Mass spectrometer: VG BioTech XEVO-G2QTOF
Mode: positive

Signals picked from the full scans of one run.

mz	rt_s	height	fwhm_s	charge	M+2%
312.132	107	5.1e2	1	-	-
175.120	107	3.7e2	1	-	-
186.956	107	3.3e2	6	-	-
396.053	107	2.7e2	1	-	-
190.070	107	3.5e2	2	-	-
286.093	107	2.7e2	2	-	-
229.155	108	3.8e2	1	-	-
163.061	108	3.1e2	1	-	-
190.072	108	5.2e2	2	-	-
172.060	108	3.6e2	2	-	-
172.064	108	3.0e2	1	-	-
358.096	108	6.2e2	1	-	-
210.063	108	3.3e2	2	-	-
166.071	108	4.7e2	0	-	-
123.044	108	4.3e2	2	-	-
196.065	108	3.0e2	1	-	-
229.156	109	2.9e2	2	-	-
148.061	109	3.7e2	1	-	-
470.125	109	2.8e2	1	-	-
209.101	109	2.9e2	1	-	-
147.044	109	6.0e2	2	-	-
372.117	109	2.9e2	1	-	-
364.119	109	2.7e2	1	-	-
166.071	109	5.1e2	1	-	-
325.118	109	3.1e2	1	-	-
166.074	110	4.1e2	1	-	-
175.117	110	3.9e2	2	-	-
166.059	110	4.4e2	3	-	-
325.111	110	3.0e2	1	-	-
424.065	110	4.7e2	2	1	-
340.108	110	3.9e2	1	-	-
309.028	110	2.6e2	2	-	-
424.071	110	4.8e2	2	-	-
308.092	110	5.3e2	3	-	-
319.077	110	2.7e2	1	-	-
328.129	110	2.8e2	1	-	-
381.046	111	3.3e2	1	-	-
237.063	111	2.7e2	1	-	-
414.158	111	4.0e2	1	-	-
101.022	111	2.7e2	1	-	-
380.042	111	3.0e2	3	-	-
101.025	112	3.3e2	1	-	-
241.154	112	6.3e2	2	-	-
186.955	113	3.3e2	1	-	-
286.095	113	2.9e2	1	-	-
196.048	113	2.6e2	1	-	-
229.157	113	2.8e2	1	-	-
196.043	114	2.8e2	1	-	-
307.083	114	3.3e2	1	-	-
186.953	115	2.9e2	1	-	-
141.961	115	3.3e2	1	-	-
152.054	115	2.7e2	1	-	-
152.057	116	3.7e2	1	-	-
160.079	116	6.3e2	3	-	-
137.062	116	5.2e2	1	-	-
229.157	116	2.7e2	1	-	-
345.131	117	5.6e2	2	-	-
308.092	117	2.7e2	1	-	-
147.048	117	4.2e2	2	-	-
175.118	117	3.6e2	0	-	-
160.077	117	2.9e2	1	-	-
160.083	117	3.6e2	1	-	-
186.963	117	3.0e2	2	-	-
392.115	118	3.3e2	2	-	-
308.094	118	3.1e2	1	-	-
196.068	119	3.3e2	1	-	-
186.957	119	4.3e2	3	-	-
130.967	119	4.1e2	1	-	-
158.005	120	2.9e2	2	-	-
241.158	120	5.0e2	2	-	-
361.138	120	2.9e2	1	-	-
133.103	120	3.1e2	1	-	-
182.984	120	2.7e2	1	-	-
186.956	120	5.8e2	1	-	-
175.122	121	2.8e2	1	-	-
342.138	121	3.5e2	1	-	-
158.003	121	2.8e2	1	-	-
444.174	121	3.7e2	2	-	-
314.184	121	5.5e2	1	-	-
229.154	122	4.0e2	1	-	-
158.004	122	3.4e2	1	-	-
229.158	122	3.2e2	2	-	-
195.070	123	4.8e2	3	-	-
314.182	123	2.9e2	2	-	-
130.049	123	2.7e2	0	-	-
110.019	123	2.7e2	3	-	-
221.094	125	3.0e2	3	-	-
203.083	125	4.7e2	2	1	-
291.082	125	4.4e2	2	-	-
286.092	125	4.3e2	3	-	-
153.042	126	3.3e2	1	-	-
144.047	126	6.1e2	1	-	-
308.092	126	4.5e2	1	-	-
175.120	126	2.9e2	4	-	-
186.955	126	3.6e2	1	-	-
178.124	126	2.6e2	1	-	-
144.049	127	2.9e2	1	-	-
141.957	127	4.3e2	1	-	-
308.098	127	4.1e2	1	-	-
178.127	127	3.5e2	1	-	-
